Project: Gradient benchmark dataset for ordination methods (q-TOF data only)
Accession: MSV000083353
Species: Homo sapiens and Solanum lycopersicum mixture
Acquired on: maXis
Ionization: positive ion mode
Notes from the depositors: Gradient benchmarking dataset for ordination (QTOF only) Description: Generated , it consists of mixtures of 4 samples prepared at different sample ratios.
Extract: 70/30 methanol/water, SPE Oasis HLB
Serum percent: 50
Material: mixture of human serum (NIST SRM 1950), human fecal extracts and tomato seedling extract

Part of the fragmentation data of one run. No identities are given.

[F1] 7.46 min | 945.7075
{"peak_list": {"321.2762": 0.028, "483.3443": 0.059, "484.3513": 1.000, "485.3573": 0.776, "486.3611": 0.161}}

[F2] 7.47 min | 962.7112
{"peak_list": {"165.0871": 0.069, "484.3514": 1.000, "485.3567": 0.393, "486.3567": 0.118, "497.3136": 0.083, "499.3266": 0.068, "500.3346": 0.068, "501.3538": 0.407, "502.3575": 0.098, "503.3542": 0.050}}

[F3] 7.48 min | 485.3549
{"peak_list": {"186.0646": 0.016, "187.0728": 0.018, "321.2759": 0.562, "322.2812": 0.117, "323.2786": 0.025, "485.3583": 1.000}}

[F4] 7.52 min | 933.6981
{"peak_list": {"337.2041": 0.049, "355.2148": 0.276, "356.2182": 0.054, "373.2255": 0.148, "374.2303": 0.027, "635.4542": 1.000, "636.4584": 0.367, "637.4606": 0.077}}

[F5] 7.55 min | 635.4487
{"peak_list": {"321.2390": 0.035, "337.2041": 0.157, "338.2083": 0.036, "355.2148": 1.000, "356.2180": 0.189, "357.2252": 0.027, "373.2254": 0.601, "374.2278": 0.102, "378.2312": 0.034, "635.4526": 0.132}}

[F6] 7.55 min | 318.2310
{"peak_list": {"95.0838": 0.532, "107.0831": 0.373, "109.0979": 0.468, "141.1258": 0.387, "165.0891": 1.000, "177.0441": 0.198, "181.0776": 0.226, "217.1107": 0.484, "219.1388": 0.254, "231.0951": 0.206}}

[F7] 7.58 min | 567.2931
{"peak_list": {"181.0824": 0.049, "184.0734": 0.057, "193.0869": 0.051, "267.1171": 0.179, "508.2910": 0.058, "538.2528": 0.051, "541.0302": 0.049, "565.3383": 0.055, "565.3702": 0.120, "567.2942": 1.000}}

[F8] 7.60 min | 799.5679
{"peak_list": {"337.2032": 0.145, "338.2145": 0.052, "355.2150": 1.000, "356.2164": 0.199, "357.2092": 0.068, "373.2253": 0.462, "374.2267": 0.079, "485.3614": 0.069, "501.3626": 0.059, "799.5760": 0.336}}

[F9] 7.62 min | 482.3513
{"peak_list": {"123.0411": 0.030, "137.0943": 0.059, "165.0903": 0.658, "166.0918": 0.067, "199.1073": 0.034, "205.1150": 0.029, "227.1013": 0.045, "269.1514": 0.031, "321.2762": 1.000, "322.2811": 0.125}}

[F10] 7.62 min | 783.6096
{"peak_list": {"184.0723": 0.070, "321.2412": 0.038, "321.2766": 0.039, "484.3526": 0.373, "485.3589": 1.000, "486.3607": 0.270, "487.3653": 0.039}}

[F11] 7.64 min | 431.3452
{"peak_list": {"135.0798": 0.050, "151.0738": 1.000, "152.0800": 0.073, "165.0922": 0.054, "177.0907": 0.219, "189.0937": 0.066, "191.1035": 0.094, "203.1075": 0.133, "217.1251": 0.089, "371.1896": 0.064}}

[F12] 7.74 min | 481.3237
{"peak_list": {"109.0998": 0.031, "137.0964": 0.058, "149.0958": 0.028, "149.1321": 0.063, "165.0896": 1.000, "166.0915": 0.148, "179.1092": 0.035, "205.1237": 0.045, "317.2462": 0.054, "321.2769": 0.294}}

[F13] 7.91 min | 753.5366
{"peak_list": {"151.0765": 0.064, "328.1512": 0.092, "425.3437": 0.088, "592.4321": 1.000, "593.4373": 0.414, "594.4433": 0.075, "608.4265": 0.140, "610.4493": 0.193, "611.4575": 0.135, "717.5233": 0.095}}

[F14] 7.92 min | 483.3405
{"peak_list": {"120.9436": 0.043, "165.0867": 0.093, "319.2605": 0.547, "320.2648": 0.167, "321.2719": 0.080, "481.3556": 0.174, "483.3423": 1.000}}

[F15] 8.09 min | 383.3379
{"peak_list": {"160.0979": 0.083, "161.0970": 0.033, "173.1073": 0.106, "174.1120": 0.029, "187.1221": 0.066, "309.1686": 0.027, "363.3423": 0.027, "364.3203": 0.026, "381.3265": 0.032, "383.3416": 1.000}}

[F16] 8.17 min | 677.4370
{"peak_list": {"165.0897": 0.044, "184.0729": 0.127, "185.0754": 0.055, "337.2068": 0.030, "433.0806": 0.025, "481.2912": 0.025, "619.4420": 0.044, "620.4573": 0.041, "675.4125": 0.027, "677.4454": 1.000}}

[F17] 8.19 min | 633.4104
{"peak_list": {"145.0978": 0.034, "157.1011": 0.033, "184.0706": 0.038, "194.0942": 0.027, "325.8895": 0.030, "567.2739": 0.032, "575.3976": 0.053, "576.4160": 0.033, "631.3433": 0.028, "633.4197": 1.000}}

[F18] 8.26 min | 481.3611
{"peak_list": {"165.0901": 0.131, "205.1162": 0.077, "225.0895": 0.239, "237.1085": 0.068, "319.2585": 0.129, "397.3057": 0.150, "451.3552": 0.187, "479.3061": 0.070, "479.3466": 0.157, "481.3617": 1.000}}

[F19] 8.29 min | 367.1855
{"peak_list": {"116.9734": 0.252, "148.9589": 0.348, "170.9967": 0.232, "173.0076": 0.295, "174.9882": 1.000, "176.9867": 0.243, "185.0106": 0.308, "189.0035": 0.632, "191.0010": 0.373, "299.1315": 0.255}}

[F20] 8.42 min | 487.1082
{"peak_list": {"97.0957": 0.021, "159.1139": 0.026, "176.0284": 0.021, "207.0997": 0.021, "209.0782": 0.022, "321.2945": 0.034, "484.3443": 0.056, "485.1105": 0.306, "485.3603": 1.000, "487.1100": 0.148}}

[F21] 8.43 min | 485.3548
{"peak_list": {"150.0677": 0.015, "165.0876": 0.038, "187.0698": 0.017, "189.0871": 0.019, "223.0587": 0.015, "225.0390": 0.016, "227.0419": 0.025, "301.0532": 0.018, "321.2727": 0.043, "485.3583": 1.000}}

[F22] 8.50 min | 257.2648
{"peak_list": {"102.0893": 0.736, "115.9615": 0.349, "137.9687": 0.295, "192.8715": 0.327, "210.1335": 0.279, "214.2143": 0.279, "225.8904": 0.260, "228.9292": 0.263, "230.8855": 0.270, "257.2674": 1.000}}

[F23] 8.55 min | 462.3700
{"peak_list": {"149.0942": 0.066, "164.0849": 0.098, "165.0894": 0.490, "166.0976": 0.128, "178.0962": 0.082, "203.1057": 0.107, "205.1230": 1.000, "206.1240": 0.128, "225.0476": 0.061, "444.3627": 0.127}}

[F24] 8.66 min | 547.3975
{"peak_list": {"182.0537": 0.022, "293.1789": 0.135, "294.1866": 0.028, "311.1886": 1.000, "312.1931": 0.154, "313.1972": 0.025, "329.1993": 0.571, "330.2037": 0.108}}

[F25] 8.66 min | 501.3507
{"peak_list": {"131.0849": 0.045, "181.0781": 0.036, "207.0141": 0.037, "251.1267": 0.045, "267.1188": 0.038, "279.1555": 0.091, "311.1912": 0.054, "463.3109": 0.048, "499.3709": 0.140, "501.3521": 1.000}}

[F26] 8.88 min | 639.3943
{"peak_list": {"177.0885": 0.114, "311.1620": 0.102, "313.2697": 0.070, "529.3260": 0.076, "547.3428": 0.156, "565.3223": 0.058, "621.3994": 0.145, "622.3961": 0.077, "637.4269": 0.057, "639.4019": 1.000}}

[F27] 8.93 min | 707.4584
{"peak_list": {"151.0742": 0.056, "184.0741": 0.101, "349.2718": 0.066, "365.2591": 0.058, "582.2459": 0.066, "582.3807": 1.000, "583.3310": 0.066, "583.3837": 0.560, "584.3847": 0.071, "707.4570": 0.488}}

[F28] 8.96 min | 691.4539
{"peak_list": {"139.0111": 0.060, "151.1443": 0.089, "184.0725": 0.653, "187.1408": 0.057, "216.1768": 0.054, "396.2856": 0.064, "479.9774": 0.053, "549.4781": 0.057, "576.5191": 0.053, "691.4563": 1.000}}

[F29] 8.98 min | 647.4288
{"peak_list": {"161.1293": 0.039, "179.0683": 0.045, "319.2118": 0.042, "339.2289": 0.046, "343.1928": 0.233, "344.1982": 0.077, "361.2007": 0.091, "362.2039": 0.063, "589.4336": 0.048, "647.4310": 1.000}}

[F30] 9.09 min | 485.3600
{"peak_list": {"197.0788": 0.037, "209.0765": 0.048, "243.2359": 0.040, "321.2763": 0.685, "322.2798": 0.311, "425.3070": 0.045, "483.3070": 0.043, "483.3409": 0.103, "483.3880": 0.093, "485.3605": 1.000}}
